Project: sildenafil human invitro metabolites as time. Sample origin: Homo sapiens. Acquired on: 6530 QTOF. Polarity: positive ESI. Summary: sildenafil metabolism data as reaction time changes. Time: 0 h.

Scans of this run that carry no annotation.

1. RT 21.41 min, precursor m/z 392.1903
359.7282 53
315.3603 54
312.3382 53
300.9642 57
298.1154 302
295.9050 448
294.0899 380
273.9929 73
239.0835 118
234.7803 62
232.8619 585
231.9984 63
223.0910 126
220.1484 260
215.8687 107
214.8495 195
213.0870 219
211.0571 55
204.8557 106
197.0919 305
197.0015 65
175.0393 135
149.0224 315
136.0591 405
135.0514 889
125.8891 114
125.0556 157
119.0818 229
115.9541 224
114.9647 194
112.9561 166
105.0706 341
100.9782 73
100.0434 999

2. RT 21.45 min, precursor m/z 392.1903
390.1831 82
364.2178 52
332.1985 50
314.7592 58
302.0378 195
301.9631 58
276.9395 148
276.8362 50
262.0992 82
250.8718 451
246.0853 158
233.0206 90
232.9220 83
232.8674 595
226.0571 69
214.8488 211
213.1535 182
191.0329 208
178.8725 267
177.0590 57
173.0373 155
172.8957 132
172.8650 115
162.0911 74
162.0599 178
155.0834 344
154.0277 247
152.9008 58
116.0571 66
114.9796 66
105.0669 166
102.0470 76
100.0456 999

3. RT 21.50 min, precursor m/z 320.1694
285.0279 59
220.9527 60
215.8836 107
215.1380 380
215.0953 84
202.9064 999
201.9341 167
188.7856 53
168.8970 218
162.8978 93
146.9657 70
126.8368 51
126.1140 60
125.0534 419
123.0526 134
121.0675 305
120.0852 221
112.9328 169
109.0659 111
108.0705 59
108.0467 100
106.0286 413
102.0517 176
101.0533 234
100.1043 53
100.0455 995
100.0084 102

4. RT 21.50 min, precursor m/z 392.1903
373.8929 50
371.9638 41
345.0391 44
332.1700 128
282.1635 194
265.1588 44
264.1205 519
256.8776 127
235.1074 124
232.8667 55
229.0658 68
225.1261 44
221.0885 178
214.8647 44
209.0901 118
200.8980 217
199.1034 66
196.9352 34
190.1907 44
185.1012 39
178.0808 160
159.0775 67
156.1152 44
156.0531 219
131.0809 130
121.0707 74
118.0636 83
102.0640 235
101.0471 558
100.1227 50
100.0461 999

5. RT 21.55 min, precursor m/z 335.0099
310.8829 41
307.2383 47
304.1655 70
304.1185 64
280.7242 39
274.8436 98
269.7743 47
260.8196 200
258.8033 142
217.7846 39
216.9196 42
216.0726 78
214.8588 937
213.8392 267
200.0446 188
197.8604 62
188.9234 118
187.0925 195
152.9007 999
136.0883 78
134.9347 70
134.8952 389
130.1250 47
130.0619 308
124.0771 71
124.0425 180
117.0615 164
112.1394 74
112.1118 180
110.9806 134

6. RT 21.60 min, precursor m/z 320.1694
303.8711 58
303.7466 55
286.1952 99
264.1071 62
240.8292 323
239.8880 89
220.9133 97
202.9116 429
197.8557 225
186.9355 58
186.9100 63
185.2248 106
185.0688 71
183.1125 54
179.9149 389
176.2075 99
172.0155 141
171.9858 172
171.9327 124
171.1021 153
171.0580 146
154.0779 336
151.1133 54
151.0368 238
145.1022 599
141.0564 63
141.0038 319
140.9576 260
136.9364 464
129.8760 185
125.0554 471
113.0539 229
109.0284 999
100.0448 941

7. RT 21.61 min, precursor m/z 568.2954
509.2668 39
509.1446 58
495.7171 40
493.1845 136
480.7954 355
447.8671 36
436.2231 113
427.1266 182
405.1023 51
391.8950 250
386.8438 135
383.7308 73
377.7990 35
332.1270 62
300.3051 45
279.1267 72
259.0893 135
254.0820 79
254.0469 79
232.9057 39
225.8727 258
214.9141 147
209.1452 45
199.0782 40
188.9160 312
182.1246 47
178.8842 169
169.0011 158
164.9252 182
158.9679 242
144.0729 199
143.0857 114
131.0135 154
107.0497 158
101.0639 487
100.0484 999

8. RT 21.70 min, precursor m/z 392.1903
388.3874 24
371.1748 28
290.8449 76
274.9827 140
262.8513 142
252.1583 40
249.7295 28
247.1152 227
244.7816 56
236.8471 32
226.1211 25
226.0649 24
223.1180 37
216.8846 97
214.8630 24
206.1837 28
184.9178 38
165.0813 99
161.1259 32
161.1041 43
150.0990 62
150.0623 52
149.0903 248
146.0722 28
145.0556 55
143.0195 28
134.0790 61
120.0500 32
114.0791 24
107.0823 275
103.8808 39
102.8580 80
100.9552 24
100.0484 999

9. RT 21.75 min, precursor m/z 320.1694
269.1071 45
258.9135 90
256.8900 45
256.8209 261
216.0478 45
207.1013 39
202.9117 89
193.0970 219
186.9199 293
186.1085 47
184.9012 194
179.0426 139
155.1227 83
143.0627 71
143.0282 84
140.9180 210
116.9171 140
100.0485 999

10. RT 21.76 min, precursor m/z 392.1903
294.9031 84
294.8390 292
292.8549 149
288.7960 185
274.8289 509
270.8148 73
269.8120 156
259.1971 135
259.1487 199
251.8693 65
243.1132 95
233.1392 86
230.9382 160
222.1073 479
216.8730 124
214.9042 83
214.8630 218
210.1055 95
204.1012 86
195.0611 263
191.1053 115
185.0898 181
171.8701 136
171.0714 121
158.8835 76
147.0869 94
145.0623 75
145.0176 354
128.0639 260
121.0658 189
112.9875 633
109.0916 104
109.0622 473
107.0869 324
101.0525 291
100.0459 999

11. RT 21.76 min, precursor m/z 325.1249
319.0477 55
232.8728 85
222.9599 55
222.8768 345
202.9064 604
187.0076 68
179.0853 149
177.1197 65
176.9534 999
167.0786 246
166.9514 572
152.9653 524
152.9027 198
142.9181 257
137.1006 129
135.8816 297
128.9557 161
121.0982 597
104.9613 258
101.9471 393

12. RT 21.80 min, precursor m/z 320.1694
274.1241 30
267.1499 31
256.8323 61
247.0763 34
238.9917 39
238.8700 65
229.2711 58
220.9117 152
216.9441 64
214.8756 32
202.9549 56
202.9070 439
190.9517 60
188.9048 161
183.1820 39
179.0833 44
164.8389 103
163.8352 84
162.9035 30
162.8364 172
158.9028 49
156.8631 205
153.9006 239
134.8856 128
126.0176 39
125.0615 249
115.1257 30
113.8632 149
112.9447 40
112.8980 210
105.0270 205
103.9683 39
103.9451 59
101.0563 195
100.1142 31
100.0470 999

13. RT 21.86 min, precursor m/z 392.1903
337.1733 78
318.8230 238
292.9691 77
274.8378 160
263.1420 111
260.8421 126
259.8366 127
259.1247 76
258.8671 84
246.0729 102
232.8630 344
232.1190 162
226.1472 122
224.1227 78
223.1056 176
222.1061 611
215.1823 76
214.8598 371
212.8915 124
202.9230 322
182.1166 138
173.8893 84
164.8710 458
162.1070 144
161.0916 153
160.0178 111
148.0845 79
147.0847 177
133.9734 353
131.0703 105
118.9000 166
112.9842 118
107.0812 238
101.9838 112
100.1172 76
100.0470 999

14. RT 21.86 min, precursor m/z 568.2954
550.7667 44
547.5802 43
533.2639 25
527.3557 43
513.1366 39
450.2464 123
439.8723 40
439.6855 70
409.0291 20
408.8275 85
397.1327 136
396.9338 105
387.0404 33
367.9900 56
351.1030 126
313.0934 86
306.7076 60
306.3589 125
306.1461 999
288.8748 78
269.0839 52
259.0926 91
233.0599 38
215.0871 114
202.9264 21
195.2001 26
195.1273 90
189.9029 52
166.0441 51
160.8966 106
117.1021 31
117.0505 109
113.0180 39
100.0442 234

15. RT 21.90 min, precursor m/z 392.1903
323.0240 54
303.7913 165
290.8683 156
289.1399 53
278.1671 73
261.1392 51
258.3119 66
248.1289 50
237.8069 215
233.1264 290
233.0282 95
232.8655 116
225.9487 47
223.0965 122
220.9127 158
214.8911 84
214.8612 115
209.1293 173
207.1054 250
191.8585 58
166.0836 237
162.0993 58
149.0584 200
147.0804 308
145.0344 101
143.0295 286
135.1210 60
135.0829 74
128.0878 75
128.0632 136
125.0579 186
114.1287 86
114.0898 228
108.0854 70
105.0671 123
100.0478 999

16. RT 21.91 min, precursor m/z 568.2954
537.1248 199
464.7233 204
456.7499 35
446.3638 34
442.0941 40
409.4698 66
388.9519 41
385.7182 73
385.4713 40
384.9012 55
384.7941 184
347.7348 53
338.9127 173
330.8082 34
326.9119 49
326.8335 240
316.1745 172
285.1066 322
271.0536 54
268.8990 34
243.0919 69
226.1790 57
226.1067 125
221.0975 161
215.8123 46
177.2202 35
155.8185 49
149.1171 36
137.1556 37
134.9222 40
125.0505 153
117.0557 267
103.8934 34
102.8595 99
102.0456 46
100.0442 999

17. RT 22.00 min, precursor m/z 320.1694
299.3030 76
294.9613 58
286.7888 108
260.8525 506
256.8243 154
249.8765 197
246.1869 58
244.8933 222
230.8176 156
224.7542 142
223.8262 270
221.9438 58
216.0731 76
202.9038 657
201.8992 57
200.9403 124
198.2068 67
185.0993 120
182.1039 147
172.8644 267
171.0667 430
152.8988 496
150.8337 198
144.9152 76
143.0672 143
133.0625 118
125.0541 221
121.1204 157
121.0989 200
109.1012 298
101.9354 58
101.0442 338
100.1343 134
100.0471 999

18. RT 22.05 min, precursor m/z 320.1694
303.8572 58
294.7947 26
277.8252 87
245.7563 22
202.9079 50
201.8818 44
190.8768 86
184.8589 302
180.8227 27
173.1651 22
171.1898 25
171.0653 78
164.0031 45
160.1756 48
159.8955 281
156.8617 49
144.9105 30
139.9761 26
126.0611 108
125.0523 179
119.0863 154
100.0949 40
100.0491 999

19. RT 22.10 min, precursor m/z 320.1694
273.0657 36
266.7177 36
265.1217 32
260.1117 31
254.8757 31
246.9150 31
231.1716 36
220.9171 236
218.0186 125
214.8691 166
210.8681 229
202.9109 379
198.9264 36
198.8691 225
193.8359 162
191.9942 51
187.8372 88
183.0852 49
174.0550 155
164.1126 47
153.0487 103
142.9031 41
135.1683 47
134.8875 62
132.8743 72
125.1322 46
125.0546 489
124.9755 44
121.0632 223
120.9209 89
118.9152 109
116.9443 130
113.0558 73
112.8932 90
101.9422 52
100.0479 999

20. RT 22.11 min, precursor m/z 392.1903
303.7872 164
299.7588 111
276.8889 69
276.8250 188
275.0276 53
274.8358 751
273.7993 48
227.8601 45
214.8411 135
213.1353 318
209.1399 56
209.1072 141
203.9539 60
193.1163 122
185.9199 86
178.0846 211
174.8736 203
162.9389 60
160.1717 46
160.0775 352
156.8767 295
150.0537 45
145.1033 515
135.0398 330
133.1098 53
110.9851 46
107.9610 71
107.0878 777
100.0460 999

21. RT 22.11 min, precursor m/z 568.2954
563.2583 38
558.8697 55
523.6679 36
508.2363 131
503.7398 36
490.6566 37
467.0207 87
434.2059 169
425.4318 38
404.3308 36
384.7726 38
357.8308 37
353.1895 36
340.3793 63
332.9522 38
325.7197 43
322.9574 45
321.1849 39
297.1966 80
290.8244 51
271.8658 101
229.8014 81
171.1221 65
171.0626 999
143.0578 120
125.0715 40
115.1441 44
111.0371 154
109.0627 216
101.0405 75
100.0498 823

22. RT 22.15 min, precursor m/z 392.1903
342.7133 89
292.8430 307
288.9676 76
282.1981 67
282.1481 169
274.8507 91
274.0347 37
273.8282 199
270.7059 50
269.8186 51
268.8824 40
238.8348 73
233.2055 107
232.8753 114
219.0763 42
217.9444 129
190.2373 61
184.9178 64
171.1198 40
171.0762 112
160.0807 100
147.0802 172
145.0969 248
111.0751 131
105.8681 39
102.8499 117
100.9158 79
100.1008 61
100.0480 999

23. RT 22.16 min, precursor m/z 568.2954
552.2145 69
518.7040 26
513.1752 31
508.6212 26
477.0075 27
473.7129 31
455.3421 41
419.7477 87
412.6727 27
397.6945 149
374.0257 37
362.7401 259
325.1202 114
309.2229 53
297.1692 26
293.9439 258
257.1115 216
254.1401 68
253.1513 191
250.0961 136
235.9747 26
229.9578 37
229.8944 308
213.1113 37
185.9585 26
182.1191 75
171.0588 86
141.0154 263
133.0848 166
120.0912 54
118.1068 31
115.8714 26
103.0738 163
101.0465 139
100.0462 999

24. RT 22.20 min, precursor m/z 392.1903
368.3239 30
367.4345 30
362.1863 34
345.4222 26
286.1317 72
283.8211 30
283.7746 43
282.7709 34
281.1560 72
258.8597 196
255.8415 31
253.1619 128
252.2917 104
232.9173 51
232.8628 258
230.1056 73
223.8583 42
220.8984 176
220.0992 36
210.8700 81
194.8947 74
185.9176 60
181.0831 263
178.1120 26
156.8918 140
153.8905 85
151.0430 169
142.1582 30
101.0466 284
100.0473 999

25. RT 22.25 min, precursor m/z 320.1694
307.3487 62
303.9680 43
302.1425 42
291.8920 41
279.1220 57
275.7806 62
256.0655 55
224.0468 41
220.9213 82
201.1513 48
201.1025 336
200.8962 254
183.9421 50
162.9586 79
162.9051 145
154.9531 43
145.0957 290
125.0590 121
125.0107 96
123.1054 69
123.0820 91
122.9410 427
101.8790 92
100.9673 83
100.1254 59
100.0458 999

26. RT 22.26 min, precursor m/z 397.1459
392.8904 47
327.0231 66
325.1283 91
295.2514 52
294.0465 94
292.2347 87
271.8268 78
245.7348 48
228.1259 329
218.9789 97
212.1109 58
211.0909 120
201.0197 999
143.0546 171
137.0934 173
129.9225 47
117.0683 352
106.8481 56
105.1272 47

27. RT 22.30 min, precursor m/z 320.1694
288.8582 25
252.1687 25
238.8926 26
236.0922 87
231.8514 98
229.8766 33
229.1831 25
200.8632 30
189.9669 30
189.8910 110
173.9574 25
173.0589 167
155.1083 33
151.0299 75
150.8245 29
144.8620 63
135.0512 183
134.0985 49
129.1716 31
127.0366 62
125.9206 33
114.8998 33
110.0485 74
101.0612 67
100.0460 999

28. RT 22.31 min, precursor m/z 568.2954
559.1302 48
504.6782 22
463.3668 27
439.8555 24
413.0005 22
373.9925 22
366.7478 53
364.1884 23
360.7893 97
308.1018 22
286.7892 106
261.0684 31
215.0798 56
210.1614 113
159.0251 37
158.0313 26
143.0645 192
123.1313 28
123.0016 37
122.9649 114
119.0870 74
104.1251 85
101.0498 180
100.9901 27
100.1234 41
100.0474 999

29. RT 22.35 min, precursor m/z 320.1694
284.8929 28
272.0828 31
234.1320 54
220.9204 65
214.8524 64
205.9434 63
203.0479 60
202.9035 109
202.0535 27
199.1024 36
195.0002 50
188.9268 32
184.9040 268
178.8786 153
172.8847 132
165.0715 127
142.1513 31
139.0715 143
136.9328 120
134.9016 94
134.0538 113
125.0581 146
118.9259 331
118.0952 68
117.0646 417
109.0366 27
100.0441 999

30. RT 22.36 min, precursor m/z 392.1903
320.0675 147
309.0913 49
302.8398 35
289.1400 68
287.8107 66
286.7882 78
285.9193 26
282.8769 73
274.7852 54
265.1239 35
257.8282 117
256.9460 30
256.8202 144
233.9196 118
215.9973 39
204.8891 134
203.0214 98
200.9859 70
186.0733 78
178.9069 30
174.1385 87
172.9412 118
157.8597 31
146.9414 34
140.9162 70
129.0960 44
129.0598 180
129.0178 78
128.9963 146
113.9682 45
113.9307 376
109.0213 93
101.9036 27
101.0492 168
100.9353 30
100.0455 999

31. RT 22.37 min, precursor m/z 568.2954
550.2556 34
511.1814 44
510.2904 74
464.7270 76
441.6674 37
434.1811 44
431.3460 37
424.4928 88
424.1438 81
408.8080 99
389.0599 267
388.7147 123
337.9986 47
329.1474 240
321.1377 50
310.7951 75
310.7519 95
309.0887 295
294.7789 38
275.0298 44
251.0949 93
231.7467 38
224.9254 43
217.1220 78
191.0848 38
181.1213 130
175.0390 331
171.1523 37
171.0398 56
167.9826 38
146.8096 37
143.0676 172
125.0596 68
107.0838 130
100.8570 43
100.0463 999

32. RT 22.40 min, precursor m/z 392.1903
344.9089 27
340.8938 23
337.2469 27
320.1731 24
276.0346 30
254.8549 73
254.7941 24
252.0053 27
248.0616 35
232.8650 270
229.1592 47
228.2740 23
225.8434 351
221.8715 56
219.9190 24
218.9490 54
214.8638 30
211.0097 76
209.0627 24
203.0807 27
202.1675 27
198.8844 99
197.0871 42
189.0902 38
186.1012 31
185.1163 27
164.8732 46
158.8595 27
152.9005 57
149.0114 50
133.0988 54
133.0614 179
127.0852 24
101.0701 34
101.0540 38
100.0479 999

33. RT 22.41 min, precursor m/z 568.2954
558.7844 62
553.1878 141
457.2009 36
419.2097 54
402.6807 31
350.8825 27
350.7755 213
343.7114 27
290.0959 50
286.0658 23
185.1109 30
172.0717 92
171.0616 65
162.1381 39
135.0848 162
132.0773 93
129.1004 44
120.0811 114
113.0611 25
100.0868 92
100.0456 999

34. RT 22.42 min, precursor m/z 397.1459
381.2230 45
379.8048 31
369.0635 57
369.0197 97
321.7477 225
293.8672 92
284.8802 501
278.1720 243
271.8011 32
264.8129 126
263.2838 52
263.0873 999
256.8660 184
244.8567 102
243.1052 133
232.8590 131
231.1195 31
220.1574 78
220.1069 33
218.1226 32
214.0479 84
210.8815 211
206.9345 92
194.0780 31
192.9268 338
167.8656 31
167.8211 63
166.0520 133
164.1009 45
162.8309 150
161.0107 188
136.0583 79
125.1003 63
125.0573 417
107.0705 175

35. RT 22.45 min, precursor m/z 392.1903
318.6610 24
308.7050 24
276.8431 119
275.1130 206
270.8401 124
268.9454 25
264.8140 24
254.9020 40
254.8742 68
254.1094 41
253.1980 44
218.9520 99
199.0782 28
184.0974 36
176.9607 112
172.1202 52
162.0719 123
160.9661 28
152.8997 48
130.8852 118
128.9673 46
112.9733 33
110.1034 24
108.0840 175
101.0436 224
100.0954 44
100.0481 999

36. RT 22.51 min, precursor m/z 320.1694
287.3015 45
276.7967 52
272.2150 52
263.8464 143
252.0599 45
244.8924 112
242.8639 46
223.1203 171
219.0708 170
216.1108 229
215.8801 229
214.8554 74
202.9247 140
199.0860 722
198.9232 581
192.9018 90
174.8809 75
173.1004 205
172.0447 44
171.1062 74
171.0674 157
162.8286 200
156.9640 71
151.0505 81
150.8728 506
149.0532 100
140.0571 69
137.1127 67
125.0589 259
108.8754 45
101.0490 418
100.0474 999

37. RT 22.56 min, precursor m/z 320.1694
310.8413 30
302.0626 30
261.1288 31
245.3031 149
232.8725 73
220.9101 231
217.0490 98
207.1631 39
203.8559 39
202.9068 169
181.1326 36
180.9743 30
179.0430 35
178.0812 39
172.9322 109
171.1454 34
163.8025 54
163.1027 30
163.0694 120
131.0787 209
128.9418 420
125.0552 171
123.0470 31
122.9387 54
121.9540 196
115.9779 223
109.9842 74
109.9575 169
108.9639 34
101.0483 158
100.0482 999

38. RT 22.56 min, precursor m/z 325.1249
288.6880 49
277.9003 48
249.0616 122
240.9250 48
236.1355 48
236.0778 288
230.9353 217
227.7457 86
220.9188 191
219.2232 66
214.9875 49
214.8593 999
204.8850 132
202.9430 76
176.9681 132
176.8841 489
173.8830 237
172.8557 348
160.8839 286
143.8651 185
140.9730 66
140.9419 150
126.8609 57
126.0819 94
121.0934 75
118.0616 370
111.0148 80
110.9886 311
106.9180 331
105.0380 162

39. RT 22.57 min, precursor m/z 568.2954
558.0919 43
552.2857 78
549.0679 43
513.1910 95
493.1438 69
489.0412 66
479.1361 61
469.6737 214
466.5349 200
434.7590 44
411.1390 69
410.0627 54
405.0155 117
404.1559 77
348.7603 43
316.8039 44
292.1969 44
289.2654 43
254.3159 91
180.1654 60
171.0749 98
158.0475 109
143.0691 63
112.0841 147
101.0627 188
101.0449 320
100.0453 999
100.0155 177

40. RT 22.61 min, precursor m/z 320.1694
313.3287 40
263.0098 73
257.9285 40
251.8423 105
235.2633 35
232.8628 57
226.8738 96
220.9089 129
215.1125 176
202.9113 340
174.9404 73
174.9181 86
172.9316 135
164.7943 34
152.8990 90
150.9551 58
150.9050 279
145.8532 45
130.8839 96
125.0666 87
119.0896 109
110.8979 53
105.0950 47
105.0644 225
100.8600 65
100.0466 999
